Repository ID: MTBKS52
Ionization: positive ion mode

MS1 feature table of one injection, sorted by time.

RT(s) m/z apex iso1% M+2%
284 100.508 9.8e0 - -
284 450.114 5.5e1 - -
284 115.963 1.8e1 - -
284 112.962 1.7e1 - -
285 655.177 3.1e1 - -
286 479.116 5.7e1 - -
289 186.953 4.3e1 - -
289 577.146 3.5e1 - -
290 595.158 5.9e1 - -
290 207.064 2.4e1 - -
290 156.960 1.2e1 - -
290 141.959 3.5e1 - -
290 115.967 1.2e1 - -
291 758.351 1.3e1 - -
291 169.971 9.6e0 - -
291 100.506 9.1e0 - -
291 112.957 1.4e1 - -
291 827.670 1.3e1 - -
292 805.215 5.8e1 - -
292 840.135 1.9e1 - -
292 398.054 1.8e1 - -
292 177.054 5.6e1 - -
292 1594.323 3.6e1 - -
292 775.655 3.1e1 - -
292 814.178 1.3e1 - -
292 806.733 9.8e0 - -
293 763.178 5.1e1 - -
293 1565.334 3.9e1 - -
293 624.283 2.8e1 - -
293 649.083 2.1e1 - -
293 914.103 1.3e1 - -
294 145.928 1.3e1 - -
295 385.131 5.7e1 - -
295 625.187 2.8e1 - -
295 141.956 3.1e1 - -
295 111.989 2.1e1 - -
295 641.192 1.0e1 - -
296 169.975 1.6e1 - -
296 114.972 1.3e1 - -
297 712.239 1.7e1 - -
297 789.127 1.0e1 - -
297 128.952 5.0e1 - -
297 595.163 4.8e1 - -
297 207.061 4.1e1 - -
298 130.963 5.1e1 - -
299 115.965 1.9e1 - -
299 182.188 4.9e1 - -
299 355.119 1.8e1 - -
299 154.986 1.3e1 - -
300 112.957 1.7e1 - -
300 594.266 4.2e1 - -
301 128.947 4.5e1 - -
302 738.094 2.7e1 - -
302 145.931 1.2e1 - -
303 141.957 3.6e1 - -
303 594.256 3.4e1 - -
303 331.080 2.4e1 - -
303 154.991 1.0e1 - -
304 199.988 1.1e1 - -
306 111.978 2.2e1 - -
306 599.144 1.5e1 - -
306 580.134 1.3e1 - -
306 143.955 1.0e1 - -
306 149.952 8.1e0 - -
307 128.951 6.1e1 - -
307 100.506 1.4e1 - -
308 113.963 6.5e1 - -
308 552.244 2.7e1 - -
308 126.949 8.1e0 - -
308 317.027 4.9e1 - -
308 111.984 2.3e1 - -
309 186.956 5.2e1 - -
309 595.158 3.8e1 - -
309 801.212 6.8e1 40 -
309 182.968 1.4e1 - -
311 799.177 2.6e1 - -
311 640.166 1.2e1 - -
312 433.112 3.2e1 - -
313 503.189 2.3e1 - -
313 112.012 1.7e1 - -
313 158.000 1.3e1 - -
314 171.993 1.4e1 - -
314 123.044 8.1e0 - -
315 263.972 2.1e1 - -
316 743.219 1.1e1 - -
317 141.959 3.3e1 - -
317 590.063 2.7e1 - -
317 771.211 2.4e1 - -
318 522.240 2.4e1 - -
318 713.236 1.7e1 - -
319 1531.285 3.3e1 - -
319 1041.183 2.9e1 - -
319 1008.212 2.8e1 - -
319 876.127 1.3e1 - -
319 605.082 1.0e1 - -
319 114.965 8.2e0 - -
320 999.237 2.2e1 - -
320 186.954 3.3e1 - -
321 845.205 2.6e1 - -
322 115.967 1.4e1 - -
322 195.135 2.9e1 - -
323 149.128 1.2e1 - -
324 114.976 1.7e1 - -
324 117.932 9.1e0 - -
325 186.957 4.4e1 - -
325 520.235 2.7e1 - -
327 171.991 1.2e1 - -
328 659.196 6.6e1 - -
328 141.956 3.8e1 - -
328 111.981 2.2e1 - -
328 117.930 9.3e0 - -
328 112.014 2.2e1 - -
329 158.002 1.7e1 - -
329 115.966 1.8e1 - -
329 112.957 1.7e1 - -
329 143.957 9.1e0 - -
329 139.983 9.1e0 - -
329 143.059 8.1e0 - -
330 492.124 8.2e0 - -
330 744.206 4.5e1 - -
331 156.971 1.6e1 - -
332 711.192 3.8e1 - -
333 514.144 2.3e1 - -
333 171.987 1.4e1 - -
333 141.959 3.7e1 - -
334 557.158 3.8e1 - -
334 715.186 2.5e1 - -
335 169.974 1.4e1 - -
335 592.194 1.1e1 - -
335 130.003 9.1e0 - -
335 145.922 1.0e1 - -
336 433.236 2.4e1 - -
338 154.983 1.4e1 - -
339 139.990 1.2e1 - -
339 599.305 4.2e1 - -
339 563.278 2.5e1 - -
340 141.957 3.7e1 - -
340 149.958 1.0e1 - -
341 771.238 2.7e1 - -
341 111.979 1.7e1 - -
341 169.979 1.4e1 - -
341 171.993 1.4e1 - -
341 159.968 1.2e1 - -
341 112.957 1.6e1 - -
341 114.971 1.4e1 - -
342 567.169 6.2e1 - -
342 159.964 1.3e1 - -
342 156.959 9.1e0 - -
343 741.194 2.1e1 - -
343 154.990 1.6e1 - -
343 711.177 2.6e1 - -
343 158.004 1.5e1 - -
344 141.961 3.7e1 - -
344 493.132 2.2e1 - -
344 171.989 1.0e1 - -
344 241.885 9.1e0 - -
345 771.203 4.6e1 - -
347 143.959 1.4e1 - -
348 112.014 2.0e1 - -
351 114.969 1.4e1 - -
352 141.958 5.0e1 - -
353 154.970 9.0e0 - -
354 111.017 5.7e1 - -
354 329.987 2.7e1 - -
355 139.037 3.7e1 - -
355 171.146 1.6e1 - -
355 112.954 1.4e1 - -
356 233.981 2.0e1 - -
356 689.186 1.8e1 - -
356 182.971 9.4e0 - -
356 114.965 1.1e1 - -
357 358.145 2.1e1 - -
357 689.208 1.6e1 - -
357 115.965 1.6e1 - -
358 1025.144 1.1e1 - -
358 143.953 9.1e0 - -
358 1023.460 1.5e1 - -
358 149.947 9.1e0 - -
359 1464.261 2.8e1 - -
360 112.014 2.9e1 - -
360 211.132 1.4e1 - -
360 145.924 1.4e1 - -
361 141.956 3.9e1 - -
361 130.965 6.2e1 - -
362 128.952 6.0e1 - -
362 111.979 2.0e1 - -
363 353.086 1.5e1 - -
363 159.968 1.4e1 - -
363 700.205 3.6e1 - -
363 169.980 1.7e1 - -
365 110.016 1.6e1 - -
365 171.986 1.6e1 - -
365 331.082 1.5e1 - -
365 141.962 3.6e1 - -
365 775.193 3.2e1 - -
365 157.999 1.7e1 - -
366 139.985 1.2e1 - -
366 111.516 9.3e0 - -
366 100.009 8.1e0 - -
366 186.959 4.4e1 - -
367 660.195 1.7e1 - -
368 114.970 1.4e1 - -
368 111.983 2.4e1 - -
369 112.955 1.8e1 - -
369 110.019 1.7e1 - -
369 149.957 9.1e0 - -
370 169.973 1.7e1 - -
370 117.931 1.1e1 - -
370 139.980 1.0e1 - -
371 112.011 2.5e1 - -
371 114.966 1.1e1 - -
372 100.506 1.6e1 - -
372 158.003 1.8e1 - -
373 186.959 4.6e1 - -
373 154.989 1.4e1 - -
374 115.967 1.7e1 - -
374 159.962 1.7e1 - -
375 557.158 4.4e1 - -
375 141.955 3.5e1 - -
375 115.069 1.1e1 - -
376 110.015 1.7e1 - -
376 112.956 1.6e1 - -
376 1048.275 1.3e1 - -
376 111.516 1.0e1 - -
376 509.132 1.0e1 - -
377 331.080 1.0e1 - -
377 186.954 5.1e1 - -
377 115.962 1.8e1 - -
378 197.150 1.0e1 - -
379 430.117 3.7e1 - -
379 145.930 1.7e1 - -
379 157.999 1.4e1 - -
380 430.124 4.7e1 41 -
380 154.981 1.6e1 - -
381 158.003 2.0e1 - -
381 100.505 1.3e1 - -
382 161.128 1.5e1 - -
382 117.932 1.0e1 - -
382 215.163 1.0e1 - -
382 186.958 5.4e1 - -
382 182.983 1.0e1 - -
384 817.182 2.0e1 - -
384 110.020 1.8e1 - -
384 824.290 2.9e1 - -
384 177.053 2.4e1 - -
384 114.969 1.6e1 - -
385 115.959 1.8e1 - -
385 806.190 1.6e1 - -
385 810.269 5.1e1 - -
385 778.229 4.2e1 78 -
385 875.156 1.6e1 - -
386 601.322 9.1e0 - -
386 141.958 4.8e1 - -
386 171.992 1.3e1 - -
387 659.092 1.2e1 - -
387 184.976 1.4e1 - -
388 141.955 4.3e1 - -
388 195.140 1.0e1 - -
389 419.087 3.3e1 - -
389 112.014 2.8e1 - -
389 145.928 1.7e1 - -
390 186.953 5.1e1 - -
390 159.965 2.0e1 - -
391 130.964 6.8e1 - -
391 117.928 1.0e1 - -
391 236.936 8.1e0 - -
392 111.519 9.1e0 - -
392 269.139 8.1e0 - -
393 154.991 1.2e1 - -
393 126.958 1.0e1 - -
394 100.507 1.5e1 - -
394 171.995 1.2e1 - -
395 115.960 2.0e1 - -
395 112.014 3.4e1 - -
395 699.180 8.1e0 - -
396 139.986 1.4e1 - -
396 112.954 1.4e1 - -
396 117.932 1.0e1 - -
398 111.983 3.2e1 - -
398 186.956 4.9e1 - -
398 141.956 4.6e1 - -
398 567.305 1.4e1 - -
398 769.338 1.3e1 - -
398 126.962 1.1e1 - -
399 549.298 3.1e1 - -
399 801.264 1.6e1 - -
399 550.294 1.2e1 - -
399 114.966 1.4e1 - -
399 568.317 9.1e0 - -
400 169.972 1.7e1 - -
401 143.959 9.4e0 - -
402 114.970 1.5e1 - -
404 128.950 6.4e1 - -
404 156.969 1.9e1 - -
405 186.955 5.3e1 - -
405 139.982 1.4e1 - -
406 110.019 1.6e1 - -
406 145.929 1.6e1 - -
407 157.993 1.5e1 - -
407 130.007 9.0e0 - -
407 159.959 1.5e1 - -
408 285.157 1.1e1 - -
408 111.518 1.0e1 - -
409 100.505 1.9e1 - -
410 115.965 1.8e1 - -
410 130.002 1.0e1 - -
411 169.979 1.5e1 - -
412 115.959 2.2e1 - -
413 141.953 3.6e1 - -
414 145.924 1.5e1 - -
415 111.983 2.9e1 - -
416 110.015 2.8e1 - -
416 241.882 1.8e1 - -
417 599.176 1.7e1 - -
418 241.876 9.9e0 - -
419 158.002 2.0e1 - -
419 139.984 1.3e1 - -
420 115.963 1.5e1 - -
422 157.999 1.7e1 - -
424 169.978 2.0e1 - -
424 139.987 1.4e1 - -
425 601.321 1.3e1 - -
426 111.517 1.6e1 - -
426 330.076 1.3e1 - -
428 141.958 4.3e1 - -
428 114.970 1.5e1 - -
428 139.982 1.3e1 - -
428 111.513 1.2e1 - -
429 171.995 1.4e1 - -
429 102.028 8.1e0 - -
429 143.960 1.2e1 - -
429 137.985 9.1e0 - -
430 100.505 1.7e1 - -
430 307.091 1.6e1 - -
430 184.981 1.2e1 - -
431 171.988 1.7e1 - -
431 182.957 1.5e1 - -
431 195.137 3.7e1 - -
431 149.128 1.0e1 - -
431 141.000 1.0e1 - -
431 149.953 9.1e0 - -
432 195.132 3.8e1 - -
432 383.155 2.6e1 - -
432 266.060 2.4e1 - -
432 141.954 3.9e1 - -
432 165.983 9.1e0 - -
433 557.179 8.3e0 - -
436 100.507 1.8e1 - -
436 157.998 1.4e1 - -
437 111.978 2.8e1 - -
438 111.983 3.2e1 - -
438 303.885 9.5e0 - -
438 186.953 5.6e1 - -
438 100.504 1.5e1 - -
439 236.933 8.1e0 - -
439 527.149 6.8e1 - -
439 114.968 1.2e1 - -
439 154.988 1.2e1 - -
441 112.957 1.6e1 - -
443 154.992 1.3e1 - -
443 100.012 8.8e0 - -
443 115.966 2.0e1 - -
443 401.182 1.8e1 - -
445 145.931 2.0e1 - -
445 111.517 1.0e1 - -
445 130.001 9.9e0 - -
445 169.973 1.9e1 - -
446 100.007 8.1e0 - -
446 156.969 1.9e1 - -
446 100.507 1.8e1 - -
446 473.138 1.3e1 - -
447 143.956 1.3e1 - -
447 110.016 2.8e1 - -
447 145.928 2.1e1 - -
448 157.999 1.6e1 - -
449 139.984 1.6e1 - -
450 599.177 1.4e1 - -
450 171.989 1.3e1 - -
451 186.952 4.8e1 - -
451 111.982 3.2e1 - -
452 111.519 1.3e1 - -
452 140.961 8.3e0 - -
452 323.078 2.3e1 - -
452 157.078 1.3e1 - -
452 102.011 9.6e0 - -
453 283.056 1.4e1 - -
453 303.880 1.0e1 - -
454 147.116 3.3e1 - -
454 130.967 5.7e1 - -
455 141.957 5.1e1 - -
455 186.952 4.7e1 - -
457 387.167 2.9e1 - -
457 169.977 1.9e1 - -
457 133.099 1.5e1 - -
457 171.990 1.2e1 - -
457 717.408 1.2e1 - -
457 130.004 1.1e1 - -
457 385.160 3.9e1 - -
457 715.399 2.7e1 - -
457 143.958 1.3e1 - -
